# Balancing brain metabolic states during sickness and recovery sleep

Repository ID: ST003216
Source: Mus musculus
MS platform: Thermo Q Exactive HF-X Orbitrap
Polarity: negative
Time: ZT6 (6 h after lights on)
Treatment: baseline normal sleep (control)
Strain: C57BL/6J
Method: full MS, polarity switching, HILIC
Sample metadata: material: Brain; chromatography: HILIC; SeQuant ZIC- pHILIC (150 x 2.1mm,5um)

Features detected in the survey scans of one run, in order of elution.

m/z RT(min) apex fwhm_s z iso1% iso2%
432.8660 11.81 1.4e6 19 - - -
96.9600 11.81 7.6e5 72 - - -
296.8820 11.81 4.6e5 19 - - -
122.0327 11.81 3.4e5 61 - - -
354.8791 11.81 3.2e5 64 - - -
147.9374 11.81 2.9e5 15 - - -
887.3267 11.81 1.5e5 13 - - -
73.0294 11.83 2.1e6 15 - - -
176.9357 11.83 2.0e6 73 - - -
156.9305 11.83 6.5e5 11 - - -
234.9357 11.85 6.9e5 24 - - -
156.9425 11.85 6.8e5 22 - - -
454.8357 11.85 1.7e5 25 - - -
537.8696 11.85 1.4e5 33 - - -
176.9606 11.87 3.8e6 12 - - -
84.0090 11.87 1.8e6 19 - - -
193.9111 11.87 2.3e5 22 - - -
508.8738 11.87 1.6e5 44 - - -
174.9387 11.88 1.6e6 6 - - -
174.9143 11.88 3.3e5 12 - - -
312.8219 11.88 1.4e5 13 - - -
87.0450 11.90 3.1e6 9 - - -
115.0399 11.90 1.0e6 93 - - -
143.1076 11.92 3.2e6 15 - - -
174.9751 11.92 1.9e6 13 - - -
156.9429 11.92 6.0e5 11 - - -
156.9618 11.92 5.7e5 13 - - -
162.8934 11.92 2.1e5 12 - - -
160.8926 11.92 1.6e5 11 - - -
174.9524 11.94 2.3e6 35 - - -
332.9099 11.94 1.4e6 99 - - -
156.9573 11.94 1.5e5 37 - - -
156.9498 11.98 6.5e5 32 - - -
149.0606 11.98 1.6e5 54 - - -
96.9695 12.00 2.0e6 15 - - -
174.9372 12.00 1.7e6 8 - - -
194.4100 12.00 1.9e5 55 - - -
87.0450 12.02 3.1e6 10 - - -
156.9299 12.02 5.2e5 15 - - -
350.8675 12.02 3.3e5 19 - - -
134.0471 12.02 2.1e5 64 - - -
219.1752 12.05 2.7e6 4 - - -
156.9419 12.05 7.2e5 6 - - -
334.8893 12.05 6.0e5 31 - - -
165.9514 12.05 2.3e5 31 - - -
177.9256 12.07 2.1e5 27 - - -
111.0198 12.07 1.6e5 44 - - -
176.9606 12.09 3.4e6 13 - - -
174.9780 12.09 1.9e5 8 - - -
510.8531 12.09 1.5e5 18 - - -
80.9649 12.11 1.4e5 12 - - -
534.8703 12.13 3.8e5 135 - - -
350.9100 12.15 5.1e5 9 - - -
879.8167 12.15 2.2e5 12 - - -
87.0450 12.16 3.1e6 10 - - -
174.9395 12.16 1.1e6 4 - - -
350.9086 12.16 5.9e5 46 - - -
174.9711 12.16 3.7e5 7 - - -
174.9844 12.16 1.5e5 33 - - -
73.0294 12.18 2.1e6 8 - - -
174.9433 12.18 4.9e5 10 - - -
327.8395 12.18 4.2e5 34 - - -
256.9066 12.18 2.0e5 18 - - -
223.0282 12.18 1.6e5 66 - - -
350.9407 12.18 1.5e5 28 - - -
156.9343 12.18 1.5e5 25 - - -
726.7946 12.20 2.4e6 136 - - -
174.9609 12.20 1.9e6 24 - - -
174.9753 12.20 1.7e6 25 - - -
236.9123 12.20 1.3e6 9 - - -
234.9357 12.20 7.4e5 122 - - -
156.9498 12.20 5.6e5 15 - - -
350.9331 12.20 5.6e5 92 - - -
350.9737 12.20 3.2e5 46 - - -
626.8396 12.20 2.5e5 10 - - -
264.1604 12.20 2.5e5 24 - - -
201.4124 12.20 1.8e5 15 - - -
143.1076 12.22 3.2e6 21 - - -
84.0090 12.22 2.0e6 6 - - -
130.0953 12.22 2.2e5 43 - - -
275.8818 12.24 9.1e5 94 - - -
791.8331 12.24 2.3e5 19 - - -
156.9619 12.26 5.0e5 44 - - -
165.0191 12.26 4.9e5 64 - - -
196.8947 12.26 2.7e5 24 - - -
183.0045 12.26 2.5e5 74 - - -
336.8449 12.26 1.6e5 27 - - -
115.0399 12.28 1.1e6 110 - - -
350.9097 12.28 5.9e5 4 - - -
256.8713 12.28 4.3e5 44 - - -
350.9370 12.28 1.5e5 42 - - -
87.0450 12.30 3.2e6 15 - - -
176.9606 12.30 3.1e6 4 - - -
129.0920 12.30 2.5e6 12 - - -
276.8801 12.30 2.7e5 30 - - -
328.3397 12.30 1.4e5 10 - - -
138.0195 12.31 3.8e6 12 - - -
219.1753 12.31 2.7e6 16 - - -
512.8323 12.31 7.9e5 19 - - -
156.9421 12.31 5.8e5 12 - - -
80.9651 12.31 1.9e5 28 - - -
239.0595 12.31 1.5e5 39 - - -
73.0294 12.33 2.1e6 10 1 5 -
178.9151 12.33 8.0e5 15 - - -
174.9700 12.33 4.9e5 15 - - -
174.9145 12.33 3.1e5 17 - - -
791.3329 12.33 1.7e5 38 - - -
200.1736 12.33 1.6e5 57 - - -
336.8685 12.35 2.5e6 19 - - -
96.9695 12.35 1.8e6 15 - - -
196.3893 12.35 2.6e5 17 - - -
272.8874 12.37 4.3e5 95 - - -
358.8377 12.37 3.8e5 18 - - -
174.9369 12.39 1.2e6 16 - - -
156.9293 12.39 3.9e5 30 - - -
169.0982 12.39 1.6e5 74 - - -
156.9497 12.41 4.8e5 11 - - -
266.8973 12.41 2.3e5 11 - - -
129.0920 12.44 2.4e6 11 - - -
902.7582 12.44 4.0e5 127 - - -
109.0406 12.46 1.4e5 12 - - -
87.0450 12.48 3.1e6 7 - - -
138.0195 12.50 3.5e6 3 - - -
174.9526 12.50 2.1e6 33 - - -
73.0294 12.50 1.9e6 16 - - -
358.9063 12.50 7.2e5 251 - - -
156.9426 12.50 5.9e5 13 - - -
174.9440 12.50 5.3e5 25 - - -
710.8349 12.50 2.7e5 93 - - -
350.8646 12.50 2.5e5 30 - - -
156.9355 12.50 1.8e5 43 - - -
96.9695 12.54 1.8e6 13 - - -
143.1077 12.56 3.0e6 7 - - -
176.9606 12.56 2.8e6 15 - - -
170.9969 12.56 2.7e5 147 - - -
93.0344 12.58 3.6e6 9 - - -
174.9607 12.58 1.6e6 38 - - -
143.1076 12.59 3.3e6 10 - - -
129.0919 12.59 2.3e6 9 - - -
174.9749 12.59 1.5e6 13 - - -
116.9284 12.59 4.5e5 85 - - -
802.8043 12.59 3.3e5 28 - - -
87.0450 12.61 3.3e6 7 - - -
174.9152 12.61 2.4e5 7 - - -
138.0195 12.67 3.7e6 16 - - -
93.0344 12.67 3.7e6 4 - - -
73.0294 12.67 2.0e6 7 - - -
174.9751 12.67 1.5e6 6 - - -
132.0301 12.67 2.1e5 80 - - -
725.8120 12.67 2.0e5 19 - - -
129.0920 12.69 2.4e6 11 - - -
637.8305 12.73 1.4e5 55 - - -
116.9642 12.74 1.9e5 22 - - -
154.0872 12.74 1.5e5 17 - - -
87.0450 12.76 3.2e6 11 - - -
156.9420 12.76 5.5e5 17 - - -
174.9696 12.76 3.5e5 20 - - -
138.0196 12.78 3.2e6 11 - - -
174.9529 12.78 1.6e6 3 - - -
219.1752 12.80 2.6e6 13 - - -
237.9075 12.80 8.3e5 10 - - -
73.0294 12.82 1.8e6 11 - - -
96.9695 12.82 1.7e6 24 - - -
174.9380 12.82 1.4e6 6 - - -
174.9615 12.82 1.3e6 6 - - -
156.9496 12.82 4.8e5 28 - - -
156.9301 12.82 4.3e5 20 - - -
218.8983 12.82 2.9e5 12 - - -
350.8673 12.82 2.8e5 20 - - -
416.8347 12.82 2.5e5 16 - - -
342.3161 12.82 1.5e5 8 - - -
813.7952 12.84 1.9e5 12 - - -
174.9370 12.88 1.2e6 10 - - -
89.0243 12.88 1.1e6 24 1 8 -
256.2361 12.88 3.9e5 7 - - -
284.2674 12.88 2.8e5 6 - - -
281.2484 12.88 2.2e5 9 - - -
241.2171 12.88 1.8e5 16 - - -
269.2485 12.88 1.6e5 15 - - -
156.9496 12.89 4.8e5 22 - - -
219.1752 12.93 2.4e6 7 - - -
73.0294 12.95 1.7e6 4 - - -
112.9371 12.97 8.2e5 15 - - -
166.9939 12.99 9.2e5 7 - - -
350.9730 12.99 3.0e5 19 - - -
129.0191 12.99 2.1e5 44 - - -
93.0344 13.01 3.9e6 36 - - -
87.0450 13.01 3.2e6 12 - - -
73.0294 13.01 1.9e6 6 - - -
288.9010 13.01 2.9e5 13 - - -
713.8398 13.01 2.5e5 28 - - -
129.0919 13.03 2.4e6 17 - - -
174.9524 13.03 1.8e6 18 - - -
791.3330 13.03 1.6e5 16 - - -
174.9386 13.04 1.4e6 12 - - -
265.1478 13.04 2.4e5 140 - - -
158.4331 13.06 3.0e5 8 - - -
901.7770 13.08 2.0e5 8 - - -
317.8737 13.10 1.4e6 10 - - -
350.8673 13.10 2.9e5 13 - - -
350.9368 13.10 2.0e5 27 - - -
493.8378 13.10 1.6e5 9 - - -
219.1752 13.12 2.8e6 13 - - -
196.9759 13.12 1.7e5 11 - - -
174.9607 13.14 1.4e6 42 - - -
80.9650 13.14 2.0e5 26 - - -
143.1075 13.16 3.2e6 17 - - -
89.0243 13.16 1.1e6 9 - - -
93.0012 13.17 8.8e5 158 - - -
73.0294 13.19 1.9e6 11 - - -
374.8660 13.19 8.2e5 128 - - -
105.9698 13.19 1.4e5 29 - - -
87.0450 13.21 3.0e6 15 - - -
350.9080 13.21 4.9e5 22 - - -
156.9615 13.21 4.0e5 12 - - -
169.1232 13.21 1.4e5 155 - - -
450.8750 13.21 1.4e5 11 - - -
166.9935 13.23 1.3e6 22 - - -
801.8220 13.23 3.7e5 60 - - -
156.9309 13.23 3.1e5 6 - - -
727.7964 13.23 2.4e5 89 - - -
174.9759 13.25 1.2e6 9 - - -
161.0454 13.27 1.5e5 58 - - -
625.8573 13.27 1.4e5 22 - - -
129.0920 13.29 2.5e6 6 - - -
174.9378 13.29 1.2e6 11 - - -
350.8671 13.29 2.5e5 12 - - -
138.0195 13.31 3.5e6 13 - - -
84.0090 13.31 1.7e6 8 - - -
96.9695 13.31 1.7e6 12 - - -
397.8400 13.31 4.5e5 9 - - -
89.0243 13.32 1.1e6 10 - - -
350.9085 13.32 4.9e5 43 - - -
165.0191 13.32 4.0e5 29 - - -
889.8040 13.32 3.8e5 49 - - -
73.0294 13.36 1.9e6 3 - - -
174.9438 13.36 3.4e5 19 - - -
87.0450 13.40 3.1e6 25 - - -
96.9599 13.40 4.9e5 29 - - -
350.9734 13.40 2.7e5 12 - - -
143.1075 13.42 3.1e6 15 - - -
176.9605 13.42 2.4e6 13 - - -
94.9902 13.44 3.9e6 17 - - -
96.9695 13.44 1.5e6 16 - - -
156.9626 13.46 3.2e5 7 - - -
813.7952 13.46 1.8e5 20 - - -
93.0344 13.47 3.6e6 9 - - -
174.9610 13.47 1.4e6 76 - - -
174.9378 13.47 1.3e6 11 - - -
156.9301 13.47 4.1e5 11 - - -
350.8675 13.47 2.6e5 11 - - -
174.9636 13.49 4.4e5 15 - - -
156.9521 13.49 1.4e5 27 - - -
174.9740 13.51 8.5e5 6 - - -
74.9907 13.51 2.0e5 38 - - -
867.8906 13.51 1.7e5 10 - - -
238.8912 13.53 2.2e6 7 - - -
156.9612 13.53 3.6e5 6 - - -
174.9986 13.53 2.3e5 34 - - -
714.8222 13.53 2.0e5 24 - - -
174.9691 13.55 3.2e5 11 - - -
350.9732 13.55 2.4e5 11 - - -
153.1122 13.55 1.9e5 11 - - -
802.8049 13.57 2.6e5 8 - - -
156.9622 13.59 3.7e5 8 - - -
156.9421 13.61 4.0e5 7 - - -
176.9606 13.62 2.2e6 8 - - -
174.9755 13.62 1.0e6 6 - - -
129.0919 13.64 2.4e6 18 - - -
174.9648 13.64 2.6e5 28 - - -
174.9987 13.64 2.0e5 36 - - -
78.9568 13.64 1.5e5 16 - - -
174.9380 13.66 1.2e6 9 - - -
238.8625 13.66 5.0e5 13 - - -
174.9494 13.66 4.2e5 13 - - -
350.8678 13.66 2.0e5 11 - - -
238.8843 13.68 7.5e5 9 - - -
238.8800 13.68 2.2e5 9 - - -
93.0344 13.70 3.8e6 17 - - -
96.9695 13.70 1.6e6 12 - - -
414.8554 13.70 1.5e6 11 - - -
219.1753 13.72 2.4e6 9 - - -
174.9750 13.72 1.1e6 8 - - -
478.7906 13.72 7.2e5 9 - - -
174.9365 13.72 6.9e5 4 - - -
512.8322 13.72 5.3e5 13 - - -
132.2698 13.72 4.0e5 7 - - -
654.7548 13.72 2.8e5 7 - - -
910.7806 13.72 1.7e5 9 - - -
574.7882 13.72 1.6e5 10 - - -
822.7991 13.72 1.5e5 10 - - -
260.8735 13.72 1.5e5 12 - - -
436.8372 13.72 1.4e5 9 - - -
65.6481 13.72 1.4e5 11 - - -
198.9084 13.74 1.1e6 9 - - -
89.0243 13.74 1.1e6 17 - - -
165.0191 13.74 3.8e5 10 - - -
209.8931 13.76 2.2e5 10 - - -
80.9650 13.76 1.7e5 19 - - -
238.8851 13.77 6.2e5 13 - - -
297.8750 13.77 2.0e5 12 - - -
96.9695 13.79 1.6e6 16 - - -
165.0192 13.79 4.0e5 33 - - -
155.1077 13.79 2.1e5 78 - - -
116.9641 13.79 1.7e5 11 - - -
870.6960 13.81 2.2e5 13 - - -
950.7636 13.81 1.9e5 12 - - -
138.0195 13.83 3.7e6 20 - - -
846.7508 13.83 1.7e5 8 - - -
143.1076 13.85 3.0e6 13 - - -
494.8219 13.85 2.2e6 9 - - -
84.0090 13.85 2.1e6 43 - - -
670.7865 13.85 1.3e6 9 - - -
166.9936 13.85 1.1e6 45 - - -
89.0243 13.85 1.0e6 18 1 7 -
79.7154 13.85 3.0e5 9 - - -
774.8004 13.85 2.7e5 10 - - -
79.7162 13.85 2.5e5 10 - - -
516.8036 13.87 3.9e5 9 - - -
862.7824 13.87 2.6e5 10 - - -
873.7723 13.87 1.8e5 9 - - -
257.8920 13.87 1.6e5 11 - - -
340.8396 13.87 1.6e5 9 - - -
496.8011 13.89 1.6e5 10 - - -
73.0294 13.91 2.0e6 10 1 5 -
166.0510 13.91 3.1e5 664 - - -
174.9442 13.91 2.3e5 8 - - -
94.9903 13.92 3.4e6 12 - - -
183.1124 13.92 1.6e6 6 - - -
174.9746 13.92 1.1e6 8 - - -
115.0399 13.94 9.3e5 33 - - -
711.0054 13.96 2.6e5 15 - - -
176.9606 13.98 2.0e6 17 - - -
174.9528 13.98 1.2e6 13 - - -
174.9759 13.98 1.2e6 9 - - -
93.0012 14.00 7.7e5 11 - - -
350.9092 14.00 4.4e5 38 - - -
535.0405 14.00 2.2e5 11 - - -
138.0195 14.02 3.7e6 12 - - -
143.1076 14.02 3.3e6 16 - - -
96.9695 14.02 1.3e6 6 - - -
174.9383 14.02 1.2e6 11 - - -
94.0378 14.02 3.1e5 80 - - -
80.9650 14.02 1.9e5 8 - - -
174.9634 14.04 3.9e5 18 - - -
174.9653 14.04 2.3e5 20 - - -
73.0294 14.06 1.8e6 10 - - -
129.0920 14.07 2.2e6 13 - - -
84.0090 14.07 1.6e6 4 - - -
93.0012 14.07 6.8e5 6 - - -
165.0407 14.11 3.7e5 98 - - -
174.9764 14.13 8.3e5 7 - - -
106.0409 14.13 2.0e5 4 - - -
80.9651 14.13 1.9e5 19 - - -
174.9143 14.15 2.0e5 126 - - -
156.9296 14.17 3.6e5 6 - - -
112.0515 14.17 2.8e5 4 - - -
93.0345 14.19 3.6e6 12 - - -
84.0090 14.19 1.5e6 6 - - -
790.8318 14.19 6.6e5 105 - - -
174.9494 14.19 5.6e5 10 - - -
350.8647 14.19 2.3e5 29 - - -
163.0614 14.19 1.9e5 16 - - -
350.9004 14.19 1.5e5 13 - - -
73.0294 14.24 1.8e6 4 - - -
156.9422 14.24 3.9e5 18 - - -
93.0345 14.26 3.5e6 7 - - -
89.0243 14.26 1.1e6 21 - - -
174.9384 14.26 1.1e6 8 - - -
174.9623 14.26 6.5e5 13 - - -
156.9424 14.26 3.6e5 21 - - -
143.1076 14.28 3.0e6 7 - - -
174.9520 14.28 1.4e6 19 - - -
174.9740 14.28 7.4e5 3 - - -
350.9078 14.28 4.3e5 31 - - -
350.9369 14.28 1.7e5 17 - - -
87.0451 14.30 3.2e6 8 - - -
626.8399 14.30 2.4e5 29 - - -
84.0090 14.32 1.5e6 8 - - -
174.9751 14.32 1.2e6 12 - - -
129.0920 14.34 2.3e6 13 - - -
128.0352 14.34 8.9e5 16 1 9 -
156.9619 14.34 3.8e5 6 - - -
106.0410 14.34 2.7e5 8 - - -
350.9749 14.34 2.6e5 15 - - -
109.0406 14.34 2.3e5 8 - - -
176.9606 14.36 2.1e6 28 - - -
890.7855 14.36 3.7e5 4 1 22 -
174.9981 14.36 1.9e5 39 - - -
93.0344 14.37 3.5e6 6 - - -
174.9635 14.37 4.2e5 15 - - -
350.8670 14.37 2.7e5 27 - - -
94.9901 14.39 2.7e6 5 - - -
84.0090 14.39 1.8e6 5 - - -
73.0294 14.41 1.8e6 11 - - -
174.9371 14.41 1.2e6 5 - - -
115.0399 14.41 8.6e5 29 - - -
96.9695 14.43 1.4e6 12 - - -
174.9475 14.43 2.2e5 9 - - -
93.0344 14.45 3.3e6 7 - - -
